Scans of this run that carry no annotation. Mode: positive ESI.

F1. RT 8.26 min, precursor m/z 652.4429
87.0503; 25
99.0847; 18
103.0446; 21
108.0956; 15
117.0947; 74
147.1067; 21
175.1367; 52
233.1808; 26
337.2715; 100
338.2672; 23
375.2010; 26
433.2401; 28
491.2863; 26
549.3288; 31
607.3646; 24
608.3637; 21
619.4119; 20
649.4014; 47
649.9030; 19
650.0638; 19
650.4116; 35
650.7600; 17

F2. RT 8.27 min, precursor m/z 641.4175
87.0496; 1
99.0840; 1
117.0587; 1
117.0950; 6
157.1279; 2
175.1359; 3
176.1409; 1
186.1261; 1
233.1795; 2
255.1601; 2
313.1977; 3
389.2209; 2
447.2559; 3
505.3039; 2
563.3359; 2
581.3847; 1
582.0651; 1
586.0566; 1
612.4169; 5
612.9138; 3
621.3867; 1
641.4176; 100

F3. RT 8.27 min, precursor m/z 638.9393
99.0860; 37
117.0592; 43
117.0964; 100
157.1248; 22
175.1361; 44
233.1775; 32
331.1735; 19
371.2411; 30
389.2135; 27
447.2580; 30
447.2934; 46
505.3022; 27
545.3688; 22
563.3395; 20
581.7261; 25
612.4162; 85
612.9195; 51
621.3816; 34
635.4237; 52
636.0745; 22
636.3832; 23
637.4095; 26

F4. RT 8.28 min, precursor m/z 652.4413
87.0490; 19
115.0785; 33
117.0970; 45
131.0755; 18
133.0900; 23
157.1279; 27
175.1352; 38
233.1802; 23
337.2737; 100
375.1979; 26
563.3696; 21
591.0668; 24
596.0647; 32
619.3988; 21
648.9148; 51
649.4053; 57
649.9072; 35
650.4050; 46
650.7463; 18

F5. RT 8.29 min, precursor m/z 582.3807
89.0652; 7
108.0928; 5
115.0796; 9
117.0946; 16
175.1373; 17
255.1542; 8
313.2038; 6
331.2150; 6
389.2563; 11
426.2581; 5
429.2800; 6
447.2948; 24
455.2706; 6
505.3314; 11
525.3472; 6
539.3036; 7
542.3371; 6
580.3531; 7
582.3778; 100

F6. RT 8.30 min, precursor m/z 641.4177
115.0799; 2
117.0584; 3
117.0950; 8
157.1244; 2
175.1013; 1
175.1374; 4
186.1227; 1
233.1759; 2
313.2025; 1
331.1746; 3
331.2115; 2
389.2185; 4
389.2487; 2
447.2545; 3
447.2963; 2
505.3016; 2
563.3388; 3
612.4136; 4
612.9172; 3
613.4211; 3
621.3836; 2
641.4183; 100

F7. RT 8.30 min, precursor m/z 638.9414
99.0824; 18
117.0594; 50
117.0954; 100
175.1337; 48
186.1284; 32
233.1769; 40
313.2004; 22
331.1741; 22
371.2431; 22
389.2135; 55
389.2575; 36
447.2503; 30
447.2908; 35
487.3320; 15
505.2996; 31
563.3417; 41
581.2442; 27
612.4117; 55
612.9117; 48
621.3802; 38
635.4266; 41
635.7404; 20

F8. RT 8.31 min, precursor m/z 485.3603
483.3839; 10
485.3619; 100

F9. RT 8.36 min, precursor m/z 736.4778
87.0501; 2
99.0845; 2
103.0432; 2
117.0944; 7
157.1066; 3
157.1271; 3
175.1360; 6
186.1265; 3
215.1478; 1
233.1786; 3
313.2044; 2
331.2116; 2
389.2516; 3
447.2920; 3
505.3337; 2
521.2910; 3
563.3773; 3
579.3357; 2
637.3814; 2
638.3752; 1
695.4199; 2
736.4783; 100

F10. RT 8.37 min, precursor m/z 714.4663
103.0440; 2
117.0948; 5
147.0681; 1
157.1066; 3
157.1228; 2
172.0925; 1
175.1352; 4
186.1266; 3
233.1774; 3
313.2001; 2
331.2114; 1
361.1832; 2
389.2530; 2
419.2249; 2
447.2950; 3
477.2648; 2
505.3342; 1
535.3086; 3
593.3492; 2
651.3932; 2
709.4340; 3
714.4648; 100

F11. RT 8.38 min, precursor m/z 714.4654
87.0492; 1
103.0433; 3
117.0957; 5
147.0698; 2
157.1073; 3
157.1269; 2
175.1362; 4
186.1271; 3
215.1498; 2
233.1752; 1
313.2004; 2
361.1845; 3
389.2500; 4
419.2221; 2
447.2931; 2
477.2699; 2
505.3351; 1
535.3052; 1
593.3526; 2
651.3917; 2
709.4310; 4
714.4647; 100

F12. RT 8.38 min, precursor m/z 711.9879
99.0852; 31
103.0425; 25
108.0898; 17
115.0787; 32
117.0947; 100
157.1060; 19
157.1262; 30
175.1369; 58
186.1277; 25
233.1779; 48
313.1993; 22
331.2144; 21
389.2517; 40
419.2253; 23
447.2908; 23
477.2719; 20
505.3312; 31
535.3085; 22
593.3488; 31
651.3958; 30
708.4777; 38
709.4369; 40

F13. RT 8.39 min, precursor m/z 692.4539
103.0437; 3
115.0789; 1
117.0958; 6
157.1078; 2
157.1266; 1
161.0856; 2
175.1370; 5
186.1255; 2
233.1773; 4
313.2007; 2
331.2128; 1
375.2054; 2
389.2525; 3
429.2800; 1
433.2385; 2
447.2912; 2
491.2845; 2
549.3284; 2
607.3646; 2
665.4083; 2
689.4459; 1
692.4528; 100

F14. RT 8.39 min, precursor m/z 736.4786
87.0488; 2
99.0846; 3
103.0450; 2
108.0920; 2
115.0801; 5
117.0945; 11
157.1076; 5
157.1284; 3
175.1343; 5
186.1292; 3
233.1764; 3
255.1590; 2
313.2031; 5
331.2095; 3
389.2560; 5
405.2090; 4
447.2944; 4
505.3321; 2
563.3738; 3
579.3348; 3
637.3679; 3
736.4797; 100

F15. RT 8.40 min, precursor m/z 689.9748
87.0488; 31
99.0853; 26
103.0444; 35
108.0899; 33
117.0956; 100
157.1068; 31
157.1243; 32
175.1363; 83
186.1259; 25
215.1476; 29
233.1793; 35
375.2002; 25
389.2529; 37
433.2405; 43
447.2975; 29
491.2830; 37
549.3250; 29
607.3681; 29
630.0765; 18
663.4489; 21
665.4144; 30
686.4557; 18

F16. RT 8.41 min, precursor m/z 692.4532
99.0846; 2
103.0442; 3
117.0943; 6
157.1075; 2
161.0838; 1
175.1371; 5
186.1270; 1
215.1463; 1
233.1784; 2
331.2135; 2
375.2014; 2
389.2513; 4
433.2404; 3
447.2935; 2
491.2812; 2
549.3249; 3
607.3687; 2
663.4477; 2
663.9499; 2
665.4000; 3
689.4546; 2
692.4515; 100

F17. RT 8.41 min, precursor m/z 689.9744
99.0861; 40
103.0432; 60
115.0790; 29
117.0946; 100
157.1089; 37
157.1263; 39
175.1375; 76
186.1302; 36
233.1781; 40
317.1588; 23
375.2012; 38
389.2553; 43
433.2457; 37
447.2920; 42
491.2860; 38
549.3213; 26
550.3245; 24
607.3642; 30
663.4427; 31
665.4062; 42
686.4653; 28
687.4542; 26

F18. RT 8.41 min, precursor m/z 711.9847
99.0853; 18
103.0430; 23
115.0793; 35
117.0951; 57
131.0755; 19
157.1250; 28
175.1370; 59
233.1819; 34
303.1452; 20
389.2519; 23
419.2222; 28
447.2942; 22
593.3497; 21
651.3920; 21
685.4678; 24
708.4799; 100
708.7837; 38
708.9782; 48
709.1264; 51
709.4556; 58
709.7994; 17
710.4313; 18

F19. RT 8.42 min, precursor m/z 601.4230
89.0648; 70
99.0849; 25
117.0958; 98
133.0894; 60
157.1082; 36
157.1254; 43
175.1374; 97
177.1183; 37
186.1269; 49
233.1780; 47
255.1577; 56
313.1998; 66
331.2141; 41
371.2398; 38
389.2513; 68
390.2509; 27
447.2895; 87
503.3115; 43
505.3367; 100
563.3791; 70
599.3868; 56
599.4331; 40

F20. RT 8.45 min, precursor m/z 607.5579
95.0896; 11
117.0950; 11
123.1209; 12
135.1222; 13
149.1359; 18
151.1521; 9
175.1372; 14
179.1824; 12
189.1678; 11
191.1835; 12
203.1824; 13
205.1989; 12
217.2003; 11
233.2318; 10
257.2290; 11
285.2624; 11
331.2134; 9
369.3538; 100
370.3573; 29
389.2513; 15
447.2918; 10
606.0500; 18

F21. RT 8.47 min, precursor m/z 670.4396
99.0839; 2
117.0592; 3
117.0947; 7
157.1087; 2
175.1354; 4
186.1267; 2
215.1447; 2
233.1760; 3
313.2004; 1
331.2130; 2
389.2165; 5
389.2504; 4
447.2611; 3
447.2855; 3
505.3085; 2
563.3477; 3
621.3763; 3
622.3883; 1
641.4335; 2
641.9433; 2
642.4382; 2
670.4396; 100

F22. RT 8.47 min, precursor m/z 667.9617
87.0482; 17
115.0789; 28
117.0584; 42
117.0953; 79
157.1273; 29
175.1357; 63
233.1765; 32
331.2107; 25
389.2171; 35
389.2575; 25
447.2545; 31
447.2952; 27
505.2993; 45
563.3392; 22
621.3811; 30
641.4389; 45
641.9424; 34
664.4445; 42
664.7638; 100
665.0954; 98
665.4429; 46
665.7617; 29

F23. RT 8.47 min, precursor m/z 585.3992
87.0497; 26
89.0638; 30
99.0852; 25
115.0814; 26
117.0954; 100
133.0873; 20
144.0812; 28
166.0954; 27
175.1364; 70
177.1170; 26
233.1741; 22
255.1581; 24
313.1999; 40
331.2143; 30
389.2546; 73
390.2581; 25
429.2827; 29
437.2348; 38
447.2960; 40
495.2764; 38
505.3336; 49
583.3878; 22

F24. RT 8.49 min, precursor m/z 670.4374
99.0842; 2
117.0594; 4
117.0947; 7
157.1055; 2
175.1364; 3
186.1266; 2
233.1770; 2
313.1976; 2
331.1755; 2
331.2123; 3
371.2449; 2
389.2167; 2
389.2518; 3
447.2591; 3
447.2921; 2
505.2974; 3
505.3285; 3
563.3399; 3
621.3812; 3
641.4379; 3
641.9363; 2
670.4388; 100

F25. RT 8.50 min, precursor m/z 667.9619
117.0583; 25
117.0940; 53
157.1261; 23
175.1363; 45
233.1778; 22
331.1783; 13
389.2157; 19
389.2509; 18
447.2608; 31
505.3026; 20
563.3398; 32
610.4160; 15
621.3903; 16
641.4380; 35
641.9393; 16
642.4380; 14
664.4506; 30
664.7631; 100
665.0962; 86
665.4284; 70
665.7686; 35
666.1030; 17

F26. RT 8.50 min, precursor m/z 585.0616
117.0948; 77
131.0736; 45
175.1353; 100
313.2018; 50
331.2108; 57
389.2517; 100
390.2542; 47
404.2338; 36
433.2666; 33
434.2695; 32
447.2900; 63
462.2986; 39
462.7851; 34
491.3013; 40
495.2762; 43
505.3393; 67
549.3492; 36
549.8499; 36
553.3189; 46
581.7031; 43
583.3663; 37
583.4023; 53

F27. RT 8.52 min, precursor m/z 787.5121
87.0488; 3
99.0849; 3
115.0783; 3
117.0948; 10
157.1082; 4
157.1249; 5
175.1369; 12
186.1267; 5
215.1469; 2
233.1785; 6
313.1983; 4
389.2514; 6
391.1946; 3
447.2961; 3
449.2355; 3
505.3316; 3
507.2724; 2
563.3802; 2
565.3252; 3
681.4019; 4
739.4471; 3
787.5115; 100

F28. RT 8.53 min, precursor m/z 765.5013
81.0372; 2
87.0501; 2
99.0849; 2
103.0435; 3
115.0794; 2
117.0953; 10
157.1095; 3
175.1354; 8
186.1273; 5
233.1768; 5
313.2007; 3
389.2517; 5
405.2109; 3
447.2930; 4
463.2513; 3
505.3330; 2
521.2948; 3
579.3328; 2
637.3784; 3
695.4147; 4
753.4598; 4
765.4990; 100

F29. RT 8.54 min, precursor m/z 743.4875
99.0857; 2
103.0440; 2
115.0797; 2
117.0956; 9
157.1095; 3
175.1367; 7
186.1281; 5
233.1769; 4
313.2002; 2
331.2087; 2
389.2500; 5
419.2271; 3
447.2924; 4
477.2657; 3
505.3337; 3
535.3103; 2
593.3525; 3
621.4167; 2
651.3931; 2
679.4646; 2
709.4296; 2
743.4858; 100

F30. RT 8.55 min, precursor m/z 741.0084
99.0854; 26
103.0446; 30
115.0796; 22
117.0950; 100
157.1079; 20
157.1251; 39
175.1361; 61
186.1263; 38
233.1776; 48
313.1999; 20
371.2476; 20
389.2516; 38
409.2691; 21
438.2869; 24
447.2917; 28
477.2641; 18
505.3336; 24
563.3814; 18
593.3505; 25
651.3891; 18
709.4312; 20
737.4987; 32

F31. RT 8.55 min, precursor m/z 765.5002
99.0852; 4
103.0439; 3
115.0799; 3
117.0948; 11
157.1073; 4
157.1231; 3
175.1368; 9
186.1274; 5
233.1794; 4
331.2090; 3
389.2504; 4
405.2047; 3
447.2924; 5
463.2532; 4
505.3348; 3
521.2944; 3
563.3766; 3
579.3332; 3
637.3752; 3
695.4156; 3
753.4592; 3
765.4984; 100

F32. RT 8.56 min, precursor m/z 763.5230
87.0492; 56
103.0443; 34
115.0793; 47
117.0945; 100
157.1095; 29
157.1252; 50
163.1001; 21
175.1357; 93
186.1278; 41
233.1771; 68
249.1341; 22
313.2032; 30
389.2509; 40
405.2091; 23
447.2957; 54
505.3358; 26
521.2901; 26
579.3315; 22
637.3749; 35
695.4305; 31
753.4573; 25
760.0150; 32

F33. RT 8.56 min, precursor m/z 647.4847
89.0636; 5
117.0960; 10
133.0914; 8
175.1383; 6
233.1733; 7
333.2434; 15
337.2375; 100
338.2369; 19
371.2472; 5
389.2546; 7
447.2899; 10
505.3332; 6
590.7301; 12
591.0633; 9
591.3936; 5
612.4182; 8
612.9132; 7
621.4274; 7
644.4695; 5
645.4173; 10
645.4645; 16
647.4851; 35

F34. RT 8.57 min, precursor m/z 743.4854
99.0839; 2
115.0795; 3
117.0956; 8
157.1066; 3
157.1249; 2
175.1359; 6
186.1281; 4
233.1781; 3
313.2014; 3
361.1861; 2
371.2393; 2
389.2492; 4
419.2286; 3
447.2940; 3
477.2623; 3
505.3347; 3
535.3063; 4
563.3748; 2
593.3521; 2
651.3957; 2
709.4327; 2
743.4861; 100

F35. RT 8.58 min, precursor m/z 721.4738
103.0438; 3
115.0785; 2
117.0955; 5
157.1060; 2
157.1258; 2
175.1365; 4
186.1272; 3
233.1775; 3
313.2017; 2
331.2122; 2
375.2000; 2
389.2516; 4
433.2412; 2
447.2872; 2
491.2843; 3
505.3320; 2
549.3238; 3
563.3743; 2
607.3655; 2
665.4115; 3
718.4595; 2
721.4725; 100

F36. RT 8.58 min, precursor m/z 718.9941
87.0492; 36
99.0844; 28
103.0428; 47
108.0904; 30
115.0800; 49
117.0947; 100
157.1247; 27
161.0841; 19
175.1351; 88
215.1460; 19
233.1781; 38
313.2032; 19
375.1990; 25
389.2521; 30
433.2416; 34
447.2925; 40
491.2835; 20
549.3250; 35
607.3676; 23
665.4146; 43
692.4769; 20
715.4772; 19

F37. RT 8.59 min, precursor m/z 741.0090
99.0843; 34
103.0425; 26
115.0796; 33
117.0945; 100
157.1081; 29
157.1242; 37
175.1362; 76
186.1268; 39
233.1782; 40
313.2002; 27
380.2466; 30
389.2567; 50
438.2948; 32
447.2899; 27
467.3108; 26
477.2694; 33
496.3265; 29
505.3327; 27
651.3936; 26
679.4603; 31
709.4373; 30
737.4987; 69

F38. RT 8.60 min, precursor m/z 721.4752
99.0851; 3
103.0429; 3
108.0916; 2
115.0791; 2
117.0952; 11
133.0894; 2
157.1083; 2
157.1237; 2
175.1372; 7
186.1271; 3
233.1754; 3
331.2091; 2
375.1988; 3
389.2509; 5
433.2466; 3
447.2941; 3
491.2869; 2
505.3357; 3
549.3254; 3
607.3690; 3
665.4048; 2
721.4739; 100

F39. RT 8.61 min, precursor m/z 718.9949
87.0508; 26
99.0838; 32
103.0441; 23
108.0911; 27
117.0954; 100
175.1368; 86
186.1286; 19
233.1768; 31
313.2007; 20
375.1990; 23
389.2534; 31
433.2384; 27
447.2961; 32
491.2802; 25
505.3299; 19
549.3263; 36
563.3732; 24
607.3754; 34
665.4080; 28
666.4122; 20
692.9676; 21
715.4841; 41

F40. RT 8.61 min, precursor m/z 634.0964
87.0491; 32
89.0650; 25
99.0844; 38
115.0798; 26
117.0966; 100
133.0918; 34
144.0794; 20
157.1079; 25
175.1378; 92
233.1781; 34
313.2011; 31
331.2149; 47
371.2424; 29
389.2530; 99
390.2537; 23
447.2939; 81
505.3318; 63
525.2913; 24
563.3815; 56
564.3818; 20
621.4210; 25
631.4455; 24

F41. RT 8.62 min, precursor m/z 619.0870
81.0363; 22
89.0662; 20
99.0854; 38
117.0956; 100
133.0880; 20
157.1074; 30
157.1271; 21
175.1343; 53
177.1161; 32
233.1767; 25
313.2036; 33
331.2075; 31
371.2407; 22
389.2522; 78
447.2924; 49
481.2645; 22
505.3268; 24
539.2991; 18
563.3799; 40
564.3762; 23
597.3461; 24
600.3804; 18

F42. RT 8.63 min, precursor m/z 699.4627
99.0856; 3
108.0921; 2
117.0595; 2
117.0936; 6
133.0890; 2
144.0801; 2
157.1072; 2
157.1246; 3
175.1349; 4
233.1774; 3
371.2405; 2
389.2505; 5
445.2779; 2
447.2922; 5
505.3155; 2
563.3514; 2
621.3771; 3
639.7669; 2
670.4597; 2
679.4205; 2
697.4241; 2
699.4591; 100

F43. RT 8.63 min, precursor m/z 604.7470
117.0955; 100
135.1205; 26
175.1399; 48
177.1176; 44
233.1791; 59
313.2011; 43
331.2087; 42
339.2220; 26
367.3376; 25
369.3555; 59
371.2415; 46
385.3467; 53
389.2527; 46
404.7412; 27
433.2752; 23
437.2371; 28
447.2893; 46
491.3174; 30
505.3394; 69
549.3601; 23
553.3208; 25
601.4026; 26

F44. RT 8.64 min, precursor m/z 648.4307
117.0947; 7
131.0749; 5
133.0917; 5
175.1380; 6
331.2106; 5
333.2441; 5
337.2369; 9
389.2552; 6
447.2997; 5
461.2740; 6
563.3893; 5
612.4168; 40
612.9155; 28
613.4210; 8
613.9153; 5
645.0746; 12
645.4221; 16
645.4791; 8
645.7317; 4
646.3907; 4
646.4796; 7
648.4270; 100

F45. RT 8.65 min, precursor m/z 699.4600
87.0504; 3
115.0819; 2
117.0588; 3
117.0956; 7
133.0907; 2
157.1261; 2
175.1357; 6
186.1087; 2
186.1276; 2
233.1795; 3
313.2012; 2
389.2509; 4
447.2592; 4
447.2882; 4
505.2980; 3
505.3330; 2
563.3422; 2
621.3843; 3
670.4578; 3
670.9581; 2
679.4254; 3
699.4597; 100

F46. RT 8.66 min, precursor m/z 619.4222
87.0498; 48
89.0644; 32
115.0800; 42
117.0953; 77
133.0911; 46
157.1278; 31
175.1362; 73
177.1130; 30
233.1765; 30
255.1641; 37
313.1977; 40
319.2237; 42
321.2429; 45
331.2133; 48
389.2533; 89
447.2927; 100
505.3369; 60
513.8228; 38
539.3056; 51
563.3817; 55
597.3503; 56
616.3854; 33

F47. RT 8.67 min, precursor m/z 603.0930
89.0646; 45
117.0950; 86
133.0907; 51
144.0812; 48
175.1376; 46
186.1299; 31
233.1775; 39
313.1968; 37
331.2128; 31
389.2517; 100
429.2861; 35
447.2883; 89
448.2990; 39
462.2757; 33
495.2779; 40
505.3352; 75
549.3492; 32
553.3185; 42
563.3768; 48
600.7142; 47
601.3876; 33
601.4235; 32

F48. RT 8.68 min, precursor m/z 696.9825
87.0491; 25
99.0860; 32
115.0797; 49
117.0588; 45
117.0952; 100
157.1079; 30
157.1285; 46
175.1358; 73
233.1768; 39
313.1989; 32
389.2206; 36
389.2533; 50
447.2563; 59
447.2945; 53
505.3001; 54
563.3455; 53
621.3831; 42
639.4297; 26
670.4592; 53
670.9611; 34
679.4158; 45
693.4750; 67

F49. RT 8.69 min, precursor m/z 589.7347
89.0643; 23
117.0951; 100
133.0892; 47
175.1361; 54
233.1757; 26
313.1990; 30
331.2083; 40
371.2423; 21
389.2534; 71
393.2135; 77
411.2473; 28
440.2676; 24
447.2961; 79
451.2486; 31
469.7847; 21
505.3340; 39
509.2977; 31
563.3764; 45
567.3367; 32
586.3745; 36
586.7090; 45
587.5543; 28

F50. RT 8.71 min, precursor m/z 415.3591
151.0795; 100
152.0834; 19
165.0971; 3
177.0952; 6
191.1106; 20
192.1121; 5
205.1288; 4

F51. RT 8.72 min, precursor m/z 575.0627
99.0843; 21
115.0800; 28
117.0953; 100
157.1060; 21
157.1230; 23
175.1381; 65
177.1140; 29
331.2084; 44
349.1854; 40
371.2403; 35
389.2494; 93
407.2254; 25
418.2572; 26
447.2909; 71
476.2980; 48
505.3347; 75
523.3139; 36
534.3392; 26
534.8369; 21
563.3779; 28
571.7006; 22
573.3737; 23

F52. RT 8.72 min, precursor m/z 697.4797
99.0843; 50
108.0911; 31
115.0808; 50
117.0963; 99
133.0868; 29
157.1071; 33
175.1351; 66
186.1252; 44
233.1809; 54
313.2086; 30
389.2186; 29
389.2508; 53
447.2636; 39
447.2978; 61
505.3320; 52
563.3505; 35
639.4286; 51
639.7598; 63
670.4695; 52
679.4478; 37
693.9745; 100
694.4694; 44

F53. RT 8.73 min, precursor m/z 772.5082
87.0487; 3
99.0857; 3
103.0438; 3
115.0815; 3
117.0948; 9
157.1070; 5
157.1249; 3
175.1347; 7
186.1287; 5
233.1776; 3
331.2114; 2
389.2531; 5
419.2255; 4
447.2938; 4
505.3370; 4
535.3140; 4
563.3758; 3
593.3512; 2
651.3960; 4
709.4348; 4
767.4756; 4
772.5090; 100

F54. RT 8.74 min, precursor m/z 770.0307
87.0490; 24
99.0859; 28
103.0432; 30
108.0906; 20
117.0950; 100
147.0687; 28
157.1075; 23
157.1263; 43
175.1367; 97
186.1273; 40
233.1774; 45
361.1820; 25
389.2539; 48
419.2266; 34
447.2940; 30
477.2697; 24
505.3364; 32
535.3097; 27
593.3535; 29
651.3926; 35
709.4407; 25
767.4774; 40

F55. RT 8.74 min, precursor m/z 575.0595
87.0493; 26
99.0839; 21
117.0938; 34
133.0894; 20
175.1371; 38
233.1737; 22
313.2023; 30
331.2080; 40
349.1860; 26
371.2416; 27
389.2555; 100
407.2248; 25
447.2926; 79
465.2769; 29
476.3026; 19
505.3357; 45
523.3040; 31
563.3702; 38
571.6919; 24
572.0383; 25
573.3677; 19
573.4349; 35

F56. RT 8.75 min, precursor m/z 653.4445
89.0646; 33
99.0858; 28
115.0808; 25
117.0954; 100
133.0903; 36
175.1367; 76
177.1179; 27
233.1782; 44
389.2511; 35
447.2993; 49
461.2964; 21
477.2979; 22
505.3393; 25
563.3785; 22
565.3576; 25
595.4008; 28
595.7293; 40
621.4158; 26
623.4005; 28
637.4145; 22
650.4251; 25
651.4219; 32

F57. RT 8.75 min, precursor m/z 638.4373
87.0491; 21
89.0675; 36
99.0854; 36
115.0817; 23
117.0950; 100
133.0897; 62
157.1280; 32
175.1366; 55
233.1753; 44
313.2008; 29
389.2504; 39
391.2379; 23
419.2595; 22
447.2892; 45
449.2758; 24
464.2946; 22
505.3344; 42
563.3807; 33
580.7269; 34
621.4211; 39
635.4052; 36
635.7360; 23

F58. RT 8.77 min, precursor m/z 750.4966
117.0954; 8
157.1084; 3
157.1263; 3
161.0859; 2
175.1348; 6
186.1281; 3
233.1771; 3
331.2156; 3
389.2533; 5
433.2386; 4
447.2955; 5
491.2855; 3
505.3352; 4
549.3249; 3
607.3654; 2
665.4069; 4
723.4550; 3
747.4872; 10
747.8208; 10
748.1523; 8
748.4899; 5
750.4944; 100

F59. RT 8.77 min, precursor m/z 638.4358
81.0372; 21
89.0652; 29
108.0908; 31
115.0805; 33
117.0951; 100
133.0889; 63
157.1268; 39
175.1358; 68
233.1775; 31
371.2395; 29
389.2511; 70
405.2573; 26
447.2946; 59
491.3133; 29
505.3335; 59
597.3479; 22
607.3903; 23
609.3772; 23
621.4183; 26
623.3994; 35
635.0698; 26
635.7485; 30

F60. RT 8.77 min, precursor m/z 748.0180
103.0441; 15
108.0903; 9
117.0946; 40
157.1067; 10
157.1257; 17
175.1376; 33
186.1276; 21
233.1777; 21
313.1982; 14
389.2510; 14
447.2958; 19
491.2856; 10
549.3237; 14
563.3745; 9
607.3724; 11
665.4054; 12
723.4448; 11
744.8460; 95
745.1824; 100
745.5194; 73
745.8531; 28
746.1807; 20

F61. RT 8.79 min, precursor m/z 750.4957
87.0496; 2
99.0866; 3
103.0434; 2
117.0962; 5
157.1266; 4
175.1357; 6
186.1275; 4
233.1779; 4
313.2028; 2
389.2551; 4
447.2932; 4
491.2845; 3
505.3374; 3
549.3257; 3
607.3713; 3
665.4064; 4
723.4485; 3
747.4860; 9
747.8196; 8
748.1542; 7
748.4990; 4
750.4960; 100

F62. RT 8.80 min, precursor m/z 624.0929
89.0665; 22
99.0847; 25
115.0790; 24
117.0948; 52
133.0904; 38
157.1260; 16
175.1372; 32
177.1166; 16
313.2007; 18
331.2175; 21
371.2441; 31
375.2253; 20
389.2502; 45
393.2122; 15
433.2666; 19
447.2915; 39
491.3192; 16
505.3315; 46
563.3822; 18
567.3081; 18
621.4174; 24
622.0299; 100

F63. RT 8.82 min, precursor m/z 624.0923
87.0506; 20
89.0647; 36
117.0957; 93
133.0907; 51
157.1240; 20
175.1357; 73
177.1188; 24
233.1778; 39
313.2011; 34
331.2122; 28
371.2370; 23
389.2542; 65
433.2635; 26
437.2348; 25
447.2919; 64
491.3175; 25
505.3354; 42
553.3201; 32
563.3774; 44
611.3540; 36
621.3923; 21
622.0294; 100

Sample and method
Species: Mus musculus
MS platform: impact
Preparation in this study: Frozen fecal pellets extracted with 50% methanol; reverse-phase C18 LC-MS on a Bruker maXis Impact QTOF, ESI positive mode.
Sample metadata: treatment: uninfected control; latitude and longitude as deposited: 32.84 N, 117.26 W; time: day 49 post-infection; material: feces; health: healthy; method: LC-MS C18 positive ESI, maXis Impact; extract: 50% methanol; infection phase: post
Accession: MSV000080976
